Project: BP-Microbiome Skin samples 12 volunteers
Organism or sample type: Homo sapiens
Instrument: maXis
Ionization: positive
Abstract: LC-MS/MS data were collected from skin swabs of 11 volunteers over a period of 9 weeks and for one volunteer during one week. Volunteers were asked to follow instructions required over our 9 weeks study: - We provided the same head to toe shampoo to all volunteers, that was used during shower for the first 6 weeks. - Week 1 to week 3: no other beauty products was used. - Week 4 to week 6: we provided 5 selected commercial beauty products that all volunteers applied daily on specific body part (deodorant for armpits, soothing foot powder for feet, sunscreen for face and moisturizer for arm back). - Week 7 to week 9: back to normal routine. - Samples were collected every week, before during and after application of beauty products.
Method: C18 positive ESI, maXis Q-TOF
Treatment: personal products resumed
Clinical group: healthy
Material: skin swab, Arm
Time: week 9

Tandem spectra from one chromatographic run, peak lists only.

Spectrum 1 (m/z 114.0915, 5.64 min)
97.1010   32%, 114.0903   100%

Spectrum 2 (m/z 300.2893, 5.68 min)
94.0710   40%, 97.1029   25%, 107.0870   35%, 133.0881   27%, 137.1294   13%, 161.1340   22%, 183.1439   15%, 200.1303   32%, 218.8892   16%, 221.2189   30%, 226.2081   32%, 227.2018   24%, 234.8583   29%, 252.2678   25%, 271.0231   36%, 281.1566   32%, 281.2469   26%, 282.2789   95%, 283.1635   28%, 283.2238   22%, 283.2855   100%, 284.2987   24%

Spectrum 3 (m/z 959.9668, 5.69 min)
271.1605   35%, 387.1788   31%, 398.0699   30%, 422.1700   32%, 503.0887   41%, 504.3558   44%, 514.3968   30%, 547.3063   34%, 551.3272   31%, 598.9194   31%, 670.7617   34%, 674.0453   31%, 682.2402   30%, 711.8131   33%, 810.3346   33%, 815.9296   36%, 842.3632   34%, 856.9946   31%, 909.9249   33%, 940.9657   51%, 958.0068   32%, 959.9641   100%

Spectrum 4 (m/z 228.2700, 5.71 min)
90.9715   23%, 149.0597   18%, 151.1103   22%, 175.1488   17%, 176.1499   17%, 209.1542   26%, 211.0953   18%, 217.1340   6%, 228.2720   100%

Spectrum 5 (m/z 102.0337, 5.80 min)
90.5264   79%, 97.0284   65%, 99.5333   100%

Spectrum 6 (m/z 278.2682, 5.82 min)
80.9473   77%, 84.0803   100%, 109.1042   60%, 117.0687   79%, 145.9884   64%, 155.0827   65%, 196.0538   56%, 205.1076   45%, 218.1105   22%, 233.1341   47%, 234.1368   100%, 240.0998   51%, 261.2458   49%, 262.0818   62%

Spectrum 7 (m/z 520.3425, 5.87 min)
133.0857   57%, 184.0767   40%, 194.0879   37%, 210.0826   46%, 233.0429   43%, 235.1355   45%, 248.7644   37%, 256.8845   38%, 260.1671   47%, 268.1669   30%, 327.2531   33%, 351.2116   31%, 352.2033   31%, 367.1358   29%, 373.1557   30%, 379.0426   35%, 385.1628   50%, 461.7663   38%, 463.9689   32%, 517.2997   33%, 518.3130   32%, 520.3463   100%

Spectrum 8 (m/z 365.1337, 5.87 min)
98.9174   41%, 144.0898   45%, 171.1335   35%, 217.2012   29%, 220.1232   21%, 220.9616   4%, 231.1954   36%, 244.7953   4%, 245.9568   31%, 248.9494   29%, 249.0404   39%, 283.2270   29%, 292.8761   26%, 305.1751   14%, 320.3262   50%, 323.6651   17%, 325.3733   14%, 365.1368   100%

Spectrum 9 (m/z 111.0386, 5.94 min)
85.7215   5%, 88.0227   44%, 90.5248   61%, 91.4556   5%, 98.5133   100%, 99.3846   14%, 99.5307   79%, 107.1281   40%, 108.5372   61%

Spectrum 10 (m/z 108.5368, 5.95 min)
98.5103   100%, 98.5500   47%, 100.1331   21%

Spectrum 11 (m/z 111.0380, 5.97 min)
79.0165   52%, 86.9998   43%, 91.0227   100%, 97.0304   65%, 99.0104   37%

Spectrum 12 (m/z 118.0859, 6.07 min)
99.0440   14%, 118.0867   100%

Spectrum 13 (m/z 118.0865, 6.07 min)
100.0273   11%, 118.0874   100%

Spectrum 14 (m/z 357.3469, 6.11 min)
82.9466   35%, 90.9752   23%, 105.0353   37%, 162.1627   14%, 163.0764   100%, 164.0745   25%, 164.2095   9%, 201.1439   23%, 220.9458   10%, 244.2264   24%, 256.2477   16%, 269.2471   38%, 270.1204   17%, 270.2969   9%, 275.8518   12%, 288.9185   24%, 289.9203   21%, 296.2888   49%, 297.2996   17%, 339.0836   22%, 343.1533   25%, 357.3457   71%

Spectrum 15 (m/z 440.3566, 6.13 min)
105.0295   29%, 133.0927   52%, 148.9287   48%, 177.1672   34%, 202.9128   28%, 239.1520   31%, 273.2400   33%, 274.2431   30%, 295.0337   46%, 306.2006   32%, 319.1747   25%, 331.0589   41%, 354.8161   28%, 357.2130   50%, 386.1625   31%, 404.7932   28%, 407.1965   30%, 421.2964   35%, 421.3617   30%, 423.3324   100%, 425.1160   26%, 425.3391   30%

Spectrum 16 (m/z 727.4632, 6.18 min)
96.9208   27%, 107.0685   30%, 133.0881   38%, 222.1275   24%, 243.2272   22%, 275.2533   29%, 285.1641   25%, 371.2421   24%, 386.0491   22%, 386.2757   25%, 405.1971   27%, 407.8867   30%, 501.1499   27%, 613.4458   25%, 617.1392   27%, 625.2350   21%, 630.4688   100%, 632.4771   33%, 644.2362   22%, 680.7715   24%, 707.3015   23%, 723.5024   35%

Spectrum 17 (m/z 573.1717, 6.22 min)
99.0717   26%, 111.0774   27%, 114.1022   25%, 133.0904   27%, 142.0924   27%, 151.0712   26%, 153.1011   37%, 228.1707   24%, 245.1501   27%, 266.9119   29%, 275.1986   24%, 319.2954   29%, 381.1783   33%, 382.1103   34%, 396.2752   33%, 435.1716   27%, 461.1493   26%, 514.3561   32%, 519.3320   46%, 523.3854   26%, 571.3529   24%, 573.1732   100%

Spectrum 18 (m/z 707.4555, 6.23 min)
96.0889   11%, 123.1224   13%, 133.0881   10%, 145.0412   11%, 173.1288   10%, 211.2057   12%, 212.2058   9%, 353.7309   11%, 354.2323   100%, 354.2844   9%, 355.2272   24%, 356.2235   16%, 365.1367   24%, 366.1384   11%, 377.2027   9%, 381.2073   9%, 411.1814   10%, 501.1643   10%, 650.4725   9%, 680.7714   12%, 705.4417   9%, 707.4574   10%

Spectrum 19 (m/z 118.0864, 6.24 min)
108.5381   20%, 118.0860   100%

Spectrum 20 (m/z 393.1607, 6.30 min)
131.1116   61%, 167.0312   37%, 172.9378   47%, 216.2354   75%, 247.2054   62%, 250.1521   38%, 267.1614   56%, 285.1706   41%, 303.1857   100%, 305.2257   63%, 307.2657   74%, 317.2135   28%, 324.2554   36%, 345.2169   40%, 358.1714   44%, 373.2247   54%, 377.3257   83%, 391.3163   39%, 393.1587   72%

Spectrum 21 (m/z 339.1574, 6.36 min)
121.1057   25%, 139.1293   19%, 142.9340   37%, 145.1226   19%, 153.0863   21%, 155.0975   6%, 164.0796   22%, 183.2111   15%, 207.1368   15%, 213.1219   19%, 245.2435   18%, 269.0271   23%, 322.3148   14%, 337.1026   12%, 337.1975   15%, 339.1598   100%

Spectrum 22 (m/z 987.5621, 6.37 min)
177.0481   44%, 278.9244   42%, 284.2618   43%, 302.8253   49%, 313.2254   42%, 339.1533   59%, 349.1843   48%, 365.1350   100%, 365.2035   42%, 366.1419   62%, 371.1600   42%, 377.0522   46%, 420.1994   53%, 555.2784   53%, 619.3783   44%, 646.2560   44%, 675.2587   54%, 675.2970   62%, 696.3788   46%, 736.5003   43%, 931.2341   48%, 956.0019   69%

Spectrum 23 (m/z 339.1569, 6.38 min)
79.9186   4%, 101.0583   29%, 142.9363   52%, 159.0639   31%, 162.9383   25%, 169.0336   29%, 184.1730   24%, 245.2497   33%, 277.2107   24%, 296.3053   31%, 337.1029   45%, 337.2852   37%, 339.1582   100%

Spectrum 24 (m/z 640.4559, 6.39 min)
167.1085   25%, 189.1103   20%, 190.1259   26%, 196.1011   28%, 228.1287   26%, 302.6696   34%, 306.8201   23%, 311.1917   27%, 312.2160   100%, 313.2161   34%, 314.2216   24%, 334.9708   21%, 339.1682   39%, 340.1572   26%, 353.2376   20%, 353.2675   21%, 365.1352   34%, 367.1512   31%, 430.9933   23%, 526.2500   25%, 557.4307   25%, 638.4116   23%

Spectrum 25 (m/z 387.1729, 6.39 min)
109.1042   33%, 151.9840   58%, 154.9292   36%, 162.1273   41%, 165.0896   45%, 172.9379   50%, 175.9732   15%, 188.0675   50%, 251.1595   27%, 252.1276   50%, 272.8983   31%, 276.1690   38%, 289.2811   42%, 333.1324   35%, 351.1559   40%, 368.3407   35%, 369.1673   100%, 369.9142   16%, 370.3043   28%, 371.1579   21%, 385.3503   30%, 387.1759   49%

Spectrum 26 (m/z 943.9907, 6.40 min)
179.1041   28%, 248.1505   30%, 278.8482   31%, 339.1530   26%, 357.1754   33%, 419.1529   29%, 425.9362   26%, 437.2061   31%, 531.2555   36%, 576.2770   33%, 607.0570   25%, 636.1384   36%, 656.3317   34%, 727.0093   37%, 732.9066   27%, 765.2228   30%, 813.7167   33%, 885.3574   25%, 911.4730   28%, 923.0930   24%, 939.6858   26%, 943.9901   100%

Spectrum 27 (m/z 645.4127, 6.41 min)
109.1001   27%, 120.9745   20%, 137.1388   31%, 177.9460   28%, 201.1243   20%, 233.0947   29%, 244.8950   20%, 251.1375   21%, 267.1621   32%, 270.9184   31%, 317.1782   100%, 334.2145   27%, 365.1505   21%, 372.9947   21%, 387.1750   25%, 413.2602   22%, 449.1371   22%, 463.3229   21%, 469.1434   27%, 485.6700   20%, 618.0829   22%, 623.4222   23%

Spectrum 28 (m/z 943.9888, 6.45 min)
96.0402   27%, 207.1683   26%, 296.8701   19%, 303.2232   23%, 326.2095   19%, 339.1643   23%, 340.1572   20%, 371.1660   22%, 376.1842   20%, 411.2500   26%, 412.1333   19%, 446.3481   32%, 517.3632   19%, 601.9151   19%, 613.4113   22%, 618.2854   20%, 855.6158   23%, 894.2698   21%, 911.3106   22%, 935.9963   20%, 941.1730   22%, 943.9868   100%

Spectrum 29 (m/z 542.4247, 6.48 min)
89.0609   43%, 166.0899   68%, 175.0910   42%, 206.1311   48%, 221.1391   53%, 228.1528   54%, 261.1173   46%, 265.1579   47%, 267.1297   59%, 332.8894   47%, 347.2406   50%, 349.3070   44%, 352.1812   43%, 354.8911   43%, 399.3164   43%, 451.8670   47%, 464.2734   54%, 525.3931   79%, 526.4052   43%, 539.3089   49%, 540.3389   50%, 542.4290   100%

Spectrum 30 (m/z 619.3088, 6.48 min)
178.1317   17%, 215.7887   17%, 227.1779   18%, 227.1985   13%, 235.2027   14%, 241.0835   17%, 287.1517   15%, 292.1623   19%, 335.2220   14%, 339.1498   14%, 363.2498   14%, 425.2965   16%, 451.9178   15%, 499.3605   36%, 539.3550   28%, 574.7128   13%, 575.2944   13%, 599.3770   13%, 599.7372   15%, 610.4070   13%, 616.4489   13%, 619.3090   100%

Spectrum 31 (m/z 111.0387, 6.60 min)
79.0166   100%, 88.0320   12%, 98.0061   14%, 100.0318   50%, 102.0336   73%, 106.0282   68%, 106.1346   60%, 107.0109   94%

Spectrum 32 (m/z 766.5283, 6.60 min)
87.0444   50%, 135.0793   44%, 145.0149   32%, 166.0949   31%, 167.1162   36%, 204.1039   28%, 274.1773   30%, 283.2071   31%, 306.2076   31%, 331.2628   29%, 336.3221   37%, 395.1799   30%, 405.1572   30%, 450.3596   32%, 521.3954   35%, 544.2134   30%, 575.4087   32%, 580.1201   31%, 746.4824   30%, 749.5040   39%, 753.9528   28%, 766.5293   100%

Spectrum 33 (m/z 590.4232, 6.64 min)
118.9951   51%, 133.0863   65%, 177.1087   46%, 193.1213   51%, 247.2063   100%, 266.1719   63%, 282.8792   42%, 291.2318   61%, 335.2619   47%, 339.2411   42%, 346.2928   42%, 365.1275   43%, 366.1424   57%, 383.2069   45%, 389.2390   59%, 416.2032   48%, 447.2556   51%, 451.1909   52%, 495.3778   44%, 505.2133   56%, 554.2950   49%, 587.3387   53%

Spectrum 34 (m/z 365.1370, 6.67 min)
90.9791   36%, 120.0710   38%, 183.2057   41%, 256.2191   47%, 282.8926   33%, 283.0565   46%, 295.2830   34%, 305.1961   22%, 312.9018   31%, 322.3184   33%, 342.1730   24%, 347.2590   48%, 347.3146   28%, 365.1398   100%

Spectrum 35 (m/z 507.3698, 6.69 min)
89.0584   61%, 102.0660   45%, 127.1472   47%, 133.0849   43%, 177.0031   44%, 177.1130   72%, 199.1233   41%, 213.2333   48%, 219.1422   44%, 221.1478   63%, 243.1484   46%, 269.7285   44%, 295.6998   47%, 318.7024   41%, 358.2430   53%, 361.1082   47%, 407.2396   46%, 469.1474   44%, 483.1233   45%, 498.4798   52%, 498.8466   73%, 507.3693   100%

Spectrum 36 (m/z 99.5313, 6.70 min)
88.0226   100%, 97.0259   39%, 97.0892   10%, 98.0061   60%

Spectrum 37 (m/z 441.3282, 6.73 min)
89.0568   100%, 111.0732   41%, 124.0827   39%, 133.0848   78%, 151.0956   38%, 166.0949   40%, 177.1127   45%, 188.1056   45%, 221.1368   95%, 223.1559   41%, 254.1436   43%, 257.2415   37%, 272.1893   51%, 336.2526   37%, 340.2105   75%, 341.7134   36%, 371.2343   43%, 385.1746   48%, 417.1527   39%, 425.3003   41%, 432.8121   38%, 433.3161   44%

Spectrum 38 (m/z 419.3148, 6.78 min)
85.1022   54%, 89.0664   45%, 102.0660   47%, 127.1629   54%, 141.0917   44%, 163.0727   41%, 177.1168   40%, 179.0959   47%, 195.1250   45%, 210.1171   41%, 221.1418   67%, 243.1464   46%, 276.1556   54%, 283.1700   48%, 283.2670   43%, 301.2047   43%, 318.1940   52%, 326.7047   44%, 384.1880   47%, 410.8020   44%, 411.3027   100%, 413.1991   46%

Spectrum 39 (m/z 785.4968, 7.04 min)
89.0609   13%, 148.9878   57%, 150.9872   16%, 164.9480   13%, 283.2906   10%, 313.2465   10%, 369.3103   10%, 382.2649   36%, 387.1709   12%, 387.2169   100%, 388.2218   27%, 389.2193   39%, 390.2201   10%, 402.9234   11%, 403.1868   19%, 409.1973   17%, 421.1862   17%, 429.6653   10%, 487.2614   12%, 711.0548   10%, 751.4470   15%, 783.6943   12%

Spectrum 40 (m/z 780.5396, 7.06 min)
87.0406   9%, 133.0880   7%, 141.0516   7%, 239.2442   15%, 302.8494   11%, 368.4016   8%, 382.2646   100%, 383.2626   9%, 384.2585   15%, 397.2334   9%, 409.1968   8%, 411.2055   8%, 421.1876   10%, 439.1860   7%, 442.9316   6%, 449.2632   8%, 455.1646   6%, 478.2810   7%, 569.1312   6%, 724.0638   8%, 772.9460   6%, 778.5186   8%

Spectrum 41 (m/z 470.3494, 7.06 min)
89.0583   33%, 101.0603   44%, 102.0660   37%, 132.9711   32%, 133.0881   39%, 146.0930   43%, 177.1173   37%, 229.1085   42%, 243.1558   36%, 265.2030   44%, 276.1590   35%, 282.1574   36%, 362.2189   63%, 362.7200   38%, 362.7534   45%, 373.7051   33%, 445.2021   36%, 461.8410   100%, 461.9159   33%, 462.3518   35%, 462.8338   35%, 468.3813   51%

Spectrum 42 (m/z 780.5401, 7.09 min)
166.0949   18%, 177.1116   19%, 182.0827   18%, 314.2289   18%, 329.1061   24%, 367.1892   22%, 377.9791   19%, 382.2616   100%, 383.2545   59%, 384.2778   19%, 414.3923   18%, 421.1860   19%, 443.1952   20%, 465.1687   22%, 544.1575   18%, 552.7375   23%, 560.8762   19%, 574.3979   20%, 613.1650   20%, 689.8367   29%, 767.4071   18%, 777.8839   24%

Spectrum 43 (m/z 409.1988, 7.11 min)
76.9172   2%, 103.0403   19%, 117.0858   12%, 123.0782   20%, 163.0981   15%, 168.9172   14%, 179.8870   7%, 206.0424   2%, 212.0233   13%, 284.9357   16%, 307.2309   10%, 321.2376   10%, 322.2432   2%, 335.0797   23%, 350.8912   13%, 364.2997   2%, 367.1850   11%, 391.3438   16%, 398.2878   16%, 399.2842   28%, 409.2025   100%

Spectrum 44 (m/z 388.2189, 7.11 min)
111.0522   18%, 120.9854   13%, 134.0576   2%, 148.9883   100%, 149.0645   3%, 149.9103   8%, 150.8171   6%, 159.1140   11%, 166.9979   16%, 190.9050   9%, 195.1250   13%, 201.1607   13%, 211.2107   10%, 233.0762   19%, 254.8335   20%, 309.2762   17%, 321.9043   13%, 341.2284   19%, 356.0676   13%, 373.2747   13%, 388.2197   19%

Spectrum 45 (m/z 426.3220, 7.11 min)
89.0608   100%, 113.1359   33%, 117.0965   34%, 156.1862   35%, 177.1143   35%, 189.1102   39%, 195.1250   39%, 199.0797   31%, 239.2379   34%, 243.0504   37%, 297.1851   37%, 312.8735   38%, 318.6952   33%, 347.3174   61%, 348.3205   41%, 353.2374   41%, 387.2254   31%, 388.2275   31%, 407.2362   34%, 407.3448   39%, 411.3223   30%, 418.2983   41%

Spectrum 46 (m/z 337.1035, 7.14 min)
102.9919   4%, 119.0818   29%, 137.0898   45%, 221.2247   35%, 261.0496   32%, 277.8728   32%, 289.1795   4%, 315.1809   36%, 318.8869   40%, 319.2775   24%, 322.3217   29%, 337.1016   100%

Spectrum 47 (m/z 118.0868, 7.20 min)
117.8443   24%, 118.0322   9%, 118.0865   100%, 118.1445   23%

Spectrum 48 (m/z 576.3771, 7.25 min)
133.0857   27%, 136.0768   20%, 139.1504   19%, 173.0764   25%, 178.1157   27%, 179.0747   20%, 203.1336   24%, 215.0241   20%, 254.8558   29%, 279.8979   21%, 283.1775   82%, 285.2782   20%, 329.9469   28%, 336.1432   20%, 349.7788   21%, 440.8213   20%, 441.3055   22%, 479.3981   90%, 496.4186   100%, 498.4299   20%, 534.8903   23%, 568.8229   20%

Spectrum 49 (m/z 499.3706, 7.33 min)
82.9412   22%, 89.0588   60%, 90.9772   24%, 97.0638   21%, 102.0681   22%, 124.0820   26%, 125.1423   25%, 133.0854   23%, 146.0918   21%, 177.1128   29%, 221.1421   37%, 241.2503   21%, 243.1529   25%, 254.1462   28%, 265.1676   23%, 305.7521   22%, 384.2362   46%, 392.7330   36%, 393.2459   25%, 489.4626   22%, 490.8531   100%, 491.3680   29%

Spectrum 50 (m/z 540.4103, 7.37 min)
89.0609   31%, 99.1153   30%, 117.0859   30%, 126.9748   28%, 133.0835   46%, 177.1090   27%, 188.1084   39%, 191.1799   35%, 199.1275   33%, 208.1022   33%, 239.1489   25%, 257.2416   28%, 295.6965   40%, 301.1360   27%, 371.2153   29%, 423.2178   25%, 484.3521   28%, 504.2889   31%, 525.4067   26%, 528.9943   42%, 533.2596   31%, 540.4070   100%

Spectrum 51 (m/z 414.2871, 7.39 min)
107.0703   68%, 124.9933   38%, 133.0880   36%, 133.1086   50%, 148.9886   67%, 169.1033   31%, 177.1089   29%, 205.0392   29%, 253.2176   39%, 283.2570   25%, 285.2378   24%, 317.3043   100%, 317.3374   21%, 318.3085   37%, 319.3130   29%, 319.8247   21%, 377.2141   39%, 387.8516   26%, 396.2869   32%, 397.3125   39%, 398.2601   31%, 399.2525   25%

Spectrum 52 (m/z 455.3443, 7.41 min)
99.1172   36%, 102.0651   45%, 117.0879   38%, 133.0862   100%, 134.0898   35%, 167.1854   34%, 176.9845   39%, 177.1151   36%, 221.1418   34%, 285.2787   34%, 303.2853   42%, 327.7585   37%, 330.2321   37%, 340.7108   35%, 341.2136   57%, 348.7190   57%, 375.2013   34%, 402.7954   37%, 435.2146   34%, 446.8336   93%, 447.3259   34%, 447.7347   38%

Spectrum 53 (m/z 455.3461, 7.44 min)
90.0655   82%, 133.0847   76%, 148.9796   77%, 177.1099   70%, 199.1246   69%, 210.1143   82%, 233.1400   74%, 239.1513   95%, 243.1496   74%, 243.7513   66%, 257.2542   88%, 265.1674   100%, 283.1902   69%, 309.1854   76%, 329.1867   74%, 351.8974   82%, 359.2144   68%, 361.3290   95%, 403.3144   78%, 426.7979   78%, 433.7171   69%, 447.8215   74%

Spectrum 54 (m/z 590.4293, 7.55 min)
137.1037   11%, 226.9530   15%, 283.1700   15%, 283.2135   12%, 284.1778   11%, 313.2815   12%, 315.8624   12%, 329.7266   13%, 337.1973   13%, 411.3711   11%, 413.0820   13%, 438.2704   12%, 515.6596   14%, 530.3573   12%, 541.0871   11%, 550.3703   12%, 555.3998   14%, 562.7984   14%, 573.3928   14%, 579.4638   20%, 588.4855   13%, 590.4325   100%

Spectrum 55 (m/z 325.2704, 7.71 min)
107.9692   49%, 189.0117   39%, 256.9577   37%, 269.2520   29%, 280.2339   27%, 301.8745   25%, 305.8630   4%, 323.2431   19%, 325.2746   100%

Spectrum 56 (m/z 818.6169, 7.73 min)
117.0920   22%, 133.0864   32%, 177.1148   18%, 213.1596   21%, 252.2032   27%, 312.9298   16%, 315.1245   16%, 317.9079   16%, 327.3449   23%, 344.3607   16%, 369.3102   20%, 397.1779   17%, 421.2962   19%, 475.3021   19%, 510.2525   17%, 630.3502   19%, 630.4678   16%, 735.5509   18%, 750.2289   16%, 779.5869   16%, 794.3819   16%, 818.6194   100%

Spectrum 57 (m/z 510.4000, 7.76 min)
89.0605   72%, 133.0853   68%, 155.1024   76%, 173.1497   61%, 177.1131   79%, 199.1219   59%, 239.1520   55%, 265.2581   68%, 272.2615   54%, 276.1591   56%, 279.8216   55%, 283.1702   100%, 295.6896   64%, 327.2120   63%, 357.3594   61%, 361.2368   70%, 371.1617   57%, 383.3276   56%, 454.3382   65%, 466.3830   56%, 493.4053   71%, 510.4030   63%

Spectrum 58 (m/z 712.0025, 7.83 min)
89.0571   52%, 117.0891   55%, 119.0819   56%, 133.0854   56%, 134.0945   48%, 146.0917   55%, 153.1306   65%, 157.1816   49%, 177.1081   62%, 184.8913   87%, 302.2236   44%, 330.8757   45%, 333.1810   70%, 353.2077   47%, 408.8749   46%, 515.1590   47%, 549.9138   60%, 665.4537   45%, 703.4972   100%, 705.9539   60%, 708.4597   53%, 712.0065   94%

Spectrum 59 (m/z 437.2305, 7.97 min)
82.9412   10%, 87.0444   10%, 156.0993   15%, 178.0680   1%, 259.7730   1%, 281.9673   9%, 357.1866   6%, 364.3000   6%, 377.2414   9%, 406.0460   10%, 419.3157   12%, 420.3829   10%, 432.4845   6%, 437.2307   100%

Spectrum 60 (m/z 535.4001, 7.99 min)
89.0568   69%, 108.1037   60%, 133.0870   53%, 160.9803   52%, 168.9537   53%, 210.1175   84%, 227.8948   50%, 232.1307   63%, 254.1457   58%, 265.1640   50%, 297.2130   49%, 307.2663   48%, 342.7656   48%, 406.2527   77%, 406.2827   49%, 407.8108   51%, 526.8859   90%, 527.3863   81%, 527.8922   88%, 528.3823   51%, 529.3723   54%, 535.3936   100%

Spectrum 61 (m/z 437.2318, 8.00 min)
90.0656   13%, 111.1152   18%, 158.1503   1%, 161.1418   1%, 179.1495   20%, 186.9950   13%, 198.8669   7%, 216.9760   8%, 225.1541   15%, 233.1464   4%, 241.2565   8%, 252.8765   5%, 375.2251   11%, 379.1825   10%, 380.0307   4%, 383.3475   13%, 391.3562   8%, 415.2673   7%, 419.3730   11%, 422.3624   11%, 432.8818   13%, 437.2293   100%

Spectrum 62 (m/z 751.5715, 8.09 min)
113.0557   45%, 115.1115   63%, 117.0945   43%, 124.0794   46%, 221.1333   48%, 231.2047   39%, 266.8374   43%, 313.2749   43%, 327.7659   38%, 328.1910   47%, 371.2270   36%, 437.2354   39%, 578.3740   36%, 619.7250   37%, 656.1945   37%, 669.4550   38%, 691.7863   35%, 744.0839   36%, 746.5261   50%, 749.3913   70%, 749.5285   100%, 751.5753   63%

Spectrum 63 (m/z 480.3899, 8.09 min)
93.0788   26%, 117.1053   45%, 133.0874   31%, 140.0666   52%, 171.0999   31%, 184.8536   27%, 217.0404   23%, 222.9165   29%, 239.1398   24%, 240.1400   25%, 242.1806   38%, 267.1492   55%, 297.0880   33%, 310.8413   26%, 353.1930   28%, 395.3579   23%, 431.9433   22%, 435.3697   55%, 435.4249   22%, 463.3981   24%, 463.4281   23%, 480.3879   100%
